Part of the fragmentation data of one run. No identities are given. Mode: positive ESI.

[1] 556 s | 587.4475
116.942=6.7
176.073=6.6
223.096=6.5
239.110=6.9
250.138=6.7
258.248=6.3
284.113=6.8
293.225=6.5
320.144=6.4
320.197=7.7
335.214=8.5
459.323=7.1
479.340=6.5
521.345=7.6
530.354=6.7
584.437=7.0
585.464=10.5
587.450=100.0

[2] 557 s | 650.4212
182.079=10.3
265.101=11.1
283.132=11.4
284.152=17.1
326.158=13.0
344.170=11.7
438.284=14.9
456.293=28.7
457.295=15.0
478.275=17.1
479.274=10.6
538.282=10.3
568.419=47.0
569.422=19.8
590.400=75.0
591.404=33.2
648.383=14.3
650.425=100.0

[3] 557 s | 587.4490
111.084=5.3
184.797=5.0
199.049=4.8
205.089=4.3
206.092=4.3
220.168=4.6
238.111=12.8
266.102=5.1
305.163=5.3
440.497=4.5
459.335=6.6
478.239=5.6
499.384=4.8
529.382=5.9
565.381=4.7
584.543=4.5
585.445=5.6
587.451=100.0

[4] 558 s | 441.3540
121.057=7.3
122.103=7.8
125.020=10.0
129.089=7.4
152.103=7.3
155.068=8.2
167.033=10.2
174.137=7.2
201.071=9.3
210.147=11.0
238.953=7.0
328.188=8.5
332.189=7.0
401.330=7.6
410.224=12.1
416.371=7.0
439.359=7.3
441.356=100.0

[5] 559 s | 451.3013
142.947=14.1
145.096=12.9
153.062=13.4
191.177=14.1
242.856=15.7
247.141=16.0
249.243=14.3
279.228=14.1
337.158=16.5
337.186=13.4
338.170=16.7
339.169=32.9
340.184=14.6
375.171=16.5
393.232=15.5
395.251=13.6
449.281=34.1
451.301=100.0

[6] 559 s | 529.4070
137.027=7.8
139.087=7.6
149.057=8.5
165.054=8.3
167.070=10.3
184.886=12.2
185.079=63.8
186.086=15.7
193.045=13.3
209.079=7.3
211.056=10.1
213.073=7.3
241.152=9.2
249.163=7.3
269.133=14.1
332.240=8.3
419.250=9.1
529.407=100.0

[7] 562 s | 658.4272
132.104=30.2
164.110=20.3
216.105=26.4
295.116=21.0
335.170=26.2
336.181=21.9
350.195=30.2
368.202=23.1
484.258=21.0
488.297=33.0
546.316=41.5
549.268=21.7
597.412=20.5
599.412=23.8
600.431=29.0
654.912=21.2
655.419=21.2
658.430=100.0

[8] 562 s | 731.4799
131.034=12.5
184.073=11.3
267.123=17.8
311.108=17.5
349.165=13.0
461.290=16.1
559.389=14.8
563.359=14.0
591.537=37.4
592.531=20.8
649.483=23.4
671.460=22.5
672.461=18.8
686.438=47.1
687.441=14.2
728.495=14.0
728.995=41.9
731.481=100.0

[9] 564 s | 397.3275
93.073=10.5
111.119=10.7
149.016=7.3
161.131=6.8
184.883=7.5
193.076=6.2
193.112=9.7
200.153=9.0
230.136=9.2
292.225=6.3
310.304=7.0
338.340=11.2
339.907=11.0
344.282=9.2
359.300=6.5
381.248=6.5
395.464=8.8
397.328=100.0

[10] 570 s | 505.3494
83.084=8.5
197.088=9.9
220.965=9.1
252.874=9.9
263.083=9.8
304.987=8.8
309.195=8.5
346.278=9.0
357.156=8.5
391.211=11.3
392.198=9.1
393.221=21.0
394.232=24.4
471.163=8.3
502.405=11.6
503.288=9.2
503.421=8.5
505.347=100.0

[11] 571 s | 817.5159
153.121=22.9
157.082=23.9
293.162=17.0
343.240=18.4
351.204=17.3
415.304=17.7
461.222=20.2
465.312=22.0
477.253=18.0
549.316=16.6
685.437=22.3
686.435=16.6
735.514=23.9
749.616=20.2
757.492=30.0
758.496=26.1
813.533=19.3
817.518=100.0

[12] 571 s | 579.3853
122.067=5.8
179.117=5.1
256.214=4.9
337.113=6.9
353.114=11.1
449.245=10.9
463.507=5.3
464.268=5.4
465.244=21.6
466.252=8.6
467.259=26.4
468.263=6.2
496.403=6.0
505.314=5.2
518.375=5.4
576.380=10.2
577.369=43.2
579.385=100.0

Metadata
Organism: Pseudomonas aeruginosa
Instrument: maXis
Preparation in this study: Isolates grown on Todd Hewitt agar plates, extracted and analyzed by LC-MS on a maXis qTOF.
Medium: Todd Hewitt agar
Material: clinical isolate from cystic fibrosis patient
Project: CF Strains Todd Hewitt Agar
Tags: Cystic fibrosis, bacterial isolates
Repository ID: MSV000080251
